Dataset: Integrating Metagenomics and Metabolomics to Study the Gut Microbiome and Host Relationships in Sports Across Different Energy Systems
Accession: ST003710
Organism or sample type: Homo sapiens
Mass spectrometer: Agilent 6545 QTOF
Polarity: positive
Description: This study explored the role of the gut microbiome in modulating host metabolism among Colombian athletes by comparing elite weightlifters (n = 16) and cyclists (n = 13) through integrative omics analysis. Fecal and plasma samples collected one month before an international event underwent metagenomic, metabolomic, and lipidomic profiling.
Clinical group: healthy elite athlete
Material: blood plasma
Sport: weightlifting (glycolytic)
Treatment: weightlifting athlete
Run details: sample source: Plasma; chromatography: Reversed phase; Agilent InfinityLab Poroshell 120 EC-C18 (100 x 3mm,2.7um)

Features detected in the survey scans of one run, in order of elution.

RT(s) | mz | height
757 | 520.339 | 2.7e3
757 | 833.589 | 2.4e3
757 | 717.590 | 2.0e3
757 | 150.051 | 1.8e3
757 | 249.184 | 1.8e3
757 | 771.573 | 1.5e3
757 | 125.000 | 1.4e3
757 | 272.259 | 1.2e3
758 | 770.603 | 8.5e3
758 | 811.669 | 8.1e3
758 | 742.575 | 8.0e3
758 | 729.591 | 7.2e3
758 | 834.601 | 7.0e3
758 | 360.363 | 6.8e3
758 | 813.683 | 6.5e3
758 | 792.590 | 6.4e3
758 | 757.621 | 6.3e3
758 | 191.143 | 6.2e3
758 | 506.361 | 6.0e3
758 | 496.376 | 5.2e3
758 | 809.647 | 4.7e3
758 | 706.540 | 4.4e3
758 | 731.606 | 4.4e3
758 | 790.573 | 4.2e3
758 | 818.607 | 4.0e3
758 | 772.618 | 3.7e3
758 | 732.609 | 3.7e3
758 | 746.572 | 3.3e3
758 | 719.568 | 3.3e3
758 | 730.540 | 2.9e3
758 | 769.557 | 2.7e3
758 | 836.614 | 2.7e3
758 | 701.560 | 2.6e3
758 | 687.544 | 2.5e3
758 | 797.589 | 2.5e3
758 | 157.013 | 2.3e3
758 | 715.576 | 2.1e3
758 | 822.634 | 1.5e3
758 | 807.632 | 1.5e3
758 | 799.668 | 1.5e3
758 | 750.543 | 1.4e3
759 | 395.278 | 4.5e3
759 | 165.092 | 1.7e3
759 | 209.154 | 1.7e3
759 | 831.571 | 1.3e3
760 | 355.285 | 4.6e3
760 | 546.876 | 1.8e3
760 | 59.931 | 1.5e3
760 | 301.216 | 1.5e3
760 | 115.964 | 1.4e3
760 | 391.286 | 1.3e3
760 | 135.117 | 1.3e3
761 | 479.335 | 2.0e3
761 | 461.326 | 1.5e3
761 | 568.389 | 1.3e3
761 | 372.347 | 1.2e3
761 | 613.454 | 1.2e3
762 | 540.425 | 2.6e3
762 | 416.370 | 2.0e3
762 | 481.351 | 1.4e3
762 | 341.287 | 1.2e3
763 | 363.311 | 5.9e3
763 | 487.232 | 4.4e3
763 | 503.206 | 3.3e3
763 | 569.428 | 2.2e3
763 | 380.337 | 2.2e3
763 | 546.375 | 1.7e3
764 | 536.372 | 5.6e3
764 | 385.293 | 4.9e3
764 | 524.368 | 4.7e3
764 | 465.250 | 3.1e3
764 | 460.294 | 1.4e3
764 | 122.054 | 1.4e3
765 | 302.020 | 3.0e3
765 | 525.400 | 3.0e3
765 | 493.835 | 1.5e3
765 | 147.117 | 1.2e3
766 | 502.348 | 5.1e3
766 | 471.823 | 2.5e3
766 | 84.946 | 1.7e3
767 | 480.336 | 4.8e3
767 | 481.374 | 4.0e3
767 | 271.320 | 1.5e3
768 | 247.206 | 2.4e3
768 | 117.935 | 1.3e3
768 | 251.201 | 1.2e3
769 | 437.348 | 5.6e3
769 | 395.277 | 5.0e3
769 | 449.810 | 2.8e3
769 | 355.286 | 2.2e3
769 | 133.101 | 1.8e3
769 | 942.636 | 1.7e3
769 | 283.225 | 1.6e3
770 | 482.325 | 8.9e3
770 | 341.306 | 7.9e3
770 | 311.295 | 6.3e3
770 | 496.377 | 6.1e3
770 | 898.611 | 4.2e3
770 | 305.269 | 3.0e3
770 | 133.086 | 2.9e3
770 | 458.322 | 2.2e3
770 | 772.470 | 1.7e3
770 | 482.372 | 1.7e3
770 | 366.321 | 1.6e3
770 | 151.096 | 1.5e3
770 | 239.148 | 1.4e3
770 | 121.072 | 1.4e3
770 | 158.154 | 1.3e3
770 | 534.392 | 1.3e3
771 | 57.070 | 1.8e3
771 | 436.310 | 1.7e3
771 | 728.446 | 1.5e3
771 | 419.317 | 1.3e3
771 | 227.201 | 1.2e3
772 | 195.122 | 2.6e3
772 | 228.233 | 2.0e3
772 | 459.307 | 1.6e3
772 | 427.795 | 1.5e3
773 | 429.319 | 6.1e3
773 | 494.361 | 4.9e3
773 | 531.257 | 4.0e3
773 | 429.413 | 2.3e3
773 | 547.232 | 2.2e3
773 | 107.086 | 1.9e3
773 | 95.086 | 1.3e3
774 | 424.363 | 4.9e3
774 | 407.338 | 2.4e3
774 | 779.540 | 1.4e3
775 | 104.107 | 7.1e3
775 | 506.361 | 6.4e3
775 | 623.292 | 4.3e3
775 | 613.261 | 2.2e3
775 | 662.253 | 2.1e3
775 | 628.295 | 2.0e3
775 | 616.266 | 1.8e3
775 | 74.938 | 1.6e3
775 | 846.541 | 1.5e3
775 | 551.395 | 1.4e3
776 | 646.279 | 6.4e3
776 | 626.298 | 3.5e3
776 | 487.280 | 3.4e3
776 | 787.663 | 3.1e3
776 | 869.374 | 2.3e3
776 | 566.340 | 2.3e3
776 | 606.287 | 2.2e3
776 | 259.170 | 1.9e3
776 | 607.292 | 1.9e3
776 | 619.295 | 1.7e3
776 | 592.347 | 1.4e3
776 | 268.301 | 1.4e3
776 | 824.557 | 1.2e3
777 | 184.099 | 5.8e3
777 | 463.341 | 4.2e3
777 | 233.190 | 1.8e3
777 | 772.617 | 1.7e3
777 | 718.577 | 1.5e3
777 | 574.387 | 1.3e3
778 | 405.336 | 4.2e3
778 | 395.242 | 2.1e3
778 | 423.347 | 1.7e3
778 | 387.326 | 1.5e3
779 | 167.994 | 2.1e3
779 | 279.094 | 1.5e3
779 | 406.330 | 1.4e3
779 | 529.381 | 1.4e3
779 | 705.477 | 1.2e3
779 | 788.554 | 1.2e3
780 | 437.328 | 2.4e3
780 | 225.132 | 1.2e3
781 | 575.284 | 5.8e3
781 | 468.390 | 5.8e3
781 | 661.453 | 1.9e3
781 | 881.487 | 1.8e3
781 | 451.363 | 1.8e3
781 | 93.956 | 1.7e3
781 | 59.930 | 1.6e3
781 | 489.319 | 1.5e3
781 | 228.269 | 1.5e3
781 | 766.631 | 1.3e3
782 | 473.345 | 4.0e3
782 | 607.182 | 2.7e3
782 | 163.112 | 2.6e3
782 | 402.358 | 2.5e3
782 | 883.499 | 1.2e3
783 | 232.170 | 4.5e3
783 | 455.393 | 2.8e3
783 | 617.427 | 2.4e3
783 | 69.070 | 1.4e3
783 | 445.331 | 1.3e3
784 | 312.363 | 6.8e3
784 | 133.101 | 1.5e3
784 | 416.366 | 1.2e3
784 | 478.350 | 1.2e3
785 | 311.295 | 5.8e3
785 | 573.401 | 3.4e3
785 | 381.207 | 1.7e3
785 | 502.329 | 1.5e3
786 | 517.372 | 2.3e3
786 | 341.288 | 2.1e3
786 | 882.493 | 2.0e3
786 | 715.576 | 1.3e3
786 | 785.711 | 1.3e3
786 | 132.102 | 1.3e3
787 | 512.416 | 6.6e3
787 | 619.310 | 3.7e3
787 | 491.373 | 3.0e3
787 | 249.185 | 2.9e3
787 | 884.498 | 1.9e3
787 | 503.335 | 1.8e3
787 | 147.117 | 1.6e3
787 | 369.352 | 1.3e3
788 | 504.307 | 5.9e3
788 | 279.233 | 5.0e3
788 | 529.375 | 3.3e3
788 | 360.290 | 3.3e3
788 | 447.347 | 2.9e3
788 | 464.314 | 2.6e3
788 | 291.232 | 2.6e3
788 | 223.170 | 2.6e3
788 | 538.245 | 2.5e3
788 | 191.143 | 2.4e3
788 | 221.190 | 2.3e3
788 | 504.341 | 1.7e3
788 | 465.357 | 1.7e3
788 | 346.009 | 1.4e3
788 | 889.527 | 1.4e3
788 | 464.345 | 1.3e3
789 | 904.479 | 3.8e3
789 | 421.333 | 3.0e3
789 | 89.060 | 3.0e3
789 | 505.351 | 3.0e3
789 | 461.324 | 2.6e3
789 | 880.478 | 2.3e3
789 | 247.206 | 2.3e3
789 | 165.091 | 2.1e3
789 | 323.277 | 1.8e3
789 | 95.086 | 1.8e3
789 | 118.967 | 1.8e3
789 | 477.357 | 1.5e3
789 | 95.050 | 1.3e3
789 | 627.534 | 1.3e3
790 | 281.248 | 4.5e3
790 | 121.064 | 4.4e3
790 | 485.348 | 4.2e3
790 | 397.295 | 2.1e3
790 | 770.569 | 1.7e3
791 | 556.443 | 5.1e3
791 | 349.275 | 3.7e3
791 | 441.321 | 3.6e3
791 | 768.552 | 3.0e3
791 | 414.322 | 2.1e3
792 | 271.154 | 1.7e3
793 | 626.297 | 8.7e3
793 | 1085.692 | 7.4e3
793 | 623.292 | 6.5e3
793 | 487.280 | 6.3e3
793 | 1072.707 | 6.0e3
793 | 580.292 | 5.7e3
793 | 550.831 | 5.4e3
793 | 808.034 | 4.4e3
793 | 797.039 | 4.2e3
793 | 258.110 | 4.1e3
793 | 619.295 | 4.0e3
793 | 581.292 | 3.6e3
793 | 566.340 | 3.5e3
793 | 608.325 | 3.1e3
793 | 582.288 | 2.9e3
793 | 825.004 | 2.2e3
793 | 943.113 | 2.0e3
793 | 316.025 | 1.9e3
793 | 814.570 | 1.6e3
793 | 864.481 | 1.5e3
793 | 843.988 | 1.5e3
793 | 561.818 | 1.2e3
794 | 812.512 | 7.7e3
794 | 125.000 | 6.0e3
794 | 550.388 | 5.7e3
794 | 869.374 | 5.3e3
794 | 314.030 | 4.4e3
794 | 535.357 | 3.8e3
794 | 543.846 | 3.7e3
794 | 641.452 | 3.7e3
794 | 592.348 | 2.8e3
794 | 1073.739 | 2.4e3
794 | 823.502 | 2.2e3
794 | 564.357 | 1.6e3
794 | 563.822 | 1.4e3
794 | 927.138 | 1.3e3
794 | 681.933 | 1.3e3
795 | 1091.700 | 4.7e3
795 | 104.127 | 4.4e3
795 | 104.118 | 4.2e3
795 | 606.287 | 3.8e3
795 | 680.426 | 2.8e3
795 | 104.135 | 2.1e3
795 | 613.263 | 1.9e3
795 | 944.618 | 1.7e3
795 | 941.606 | 1.4e3
795 | 618.265 | 1.3e3
796 | 662.254 | 2.5e3
796 | 616.270 | 2.1e3
796 | 701.560 | 1.5e3
796 | 773.623 | 1.3e3
797 | 646.279 | 8.6e3
797 | 821.531 | 3.8e3
797 | 644.496 | 2.8e3
797 | 403.321 | 1.6e3
797 | 691.275 | 1.5e3
797 | 718.575 | 1.4e3
798 | 788.669 | 1.7e3
798 | 158.154 | 1.6e3
800 | 781.616 | 1.5e3
801 | 796.586 | 3.3e3
801 | 281.052 | 2.7e3
801 | 177.112 | 1.7e3
801 | 519.404 | 1.6e3
801 | 909.508 | 1.2e3
801 | 880.509 | 1.2e3
802 | 461.325 | 4.3e3
802 | 421.331 | 3.3e3
802 | 118.098 | 1.2e3
803 | 486.380 | 2.5e3
803 | 592.470 | 1.7e3
803 | 824.562 | 1.7e3
803 | 222.113 | 1.5e3
803 | 523.358 | 1.3e3
804 | 376.319 | 4.2e3
804 | 583.324 | 4.2e3
805 | 529.351 | 3.9e3
805 | 282.279 | 3.6e3
805 | 223.169 | 2.0e3
805 | 848.556 | 1.4e3
805 | 253.254 | 1.2e3
806 | 776.573 | 2.7e3
806 | 861.500 | 1.2e3
807 | 454.375 | 2.5e3
807 | 781.591 | 2.1e3
807 | 864.491 | 1.7e3
807 | 601.476 | 1.5e3
808 | 468.442 | 5.5e3
809 | 463.342 | 5.6e3
809 | 747.573 | 1.3e3
809 | 96.938 | 1.2e3
810 | 503.335 | 8.5e3
810 | 481.351 | 4.2e3
810 | 311.202 | 1.9e3
810 | 261.222 | 1.6e3
810 | 546.451 | 1.3e3
810 | 628.375 | 1.2e3
811 | 77.941 | 4.8e3
811 | 688.522 | 4.6e3
811 | 572.370 | 3.9e3
811 | 97.102 | 3.4e3
811 | 157.122 | 3.3e3
811 | 97.065 | 2.6e3
811 | 287.222 | 2.3e3
811 | 281.052 | 2.0e3
811 | 131.085 | 1.8e3
811 | 81.070 | 1.8e3
811 | 769.557 | 1.7e3
811 | 177.128 | 1.7e3
811 | 822.636 | 1.4e3
811 | 502.330 | 1.4e3
812 | 167.107 | 2.2e3
812 | 746.570 | 2.2e3
812 | 692.497 | 1.8e3
812 | 203.128 | 1.5e3
812 | 889.526 | 1.5e3
812 | 733.611 | 1.5e3
812 | 114.091 | 1.3e3
812 | 326.398 | 1.2e3
813 | 507.366 | 6.3e3
813 | 787.662 | 4.3e3
813 | 467.373 | 3.6e3
813 | 485.382 | 2.5e3
813 | 599.504 | 1.4e3
813 | 785.713 | 1.2e3
814 | 223.170 | 6.8e3
814 | 644.495 | 5.1e3
814 | 228.233 | 4.3e3
814 | 796.585 | 4.2e3
814 | 809.646 | 3.6e3
814 | 780.598 | 2.8e3
814 | 521.324 | 2.5e3
814 | 163.076 | 1.9e3
814 | 736.522 | 1.7e3
814 | 163.148 | 1.5e3
814 | 798.623 | 1.4e3
814 | 477.319 | 1.2e3
815 | 450.320 | 2.8e3
815 | 579.220 | 1.9e3
815 | 628.464 | 1.8e3
816 | 199.169 | 5.7e3
816 | 485.325 | 3.6e3
816 | 55.055 | 2.8e3
816 | 221.154 | 1.8e3
816 | 585.374 | 1.3e3
817 | 600.469 | 5.3e3
817 | 298.365 | 1.4e3
817 | 161.133 | 1.3e3
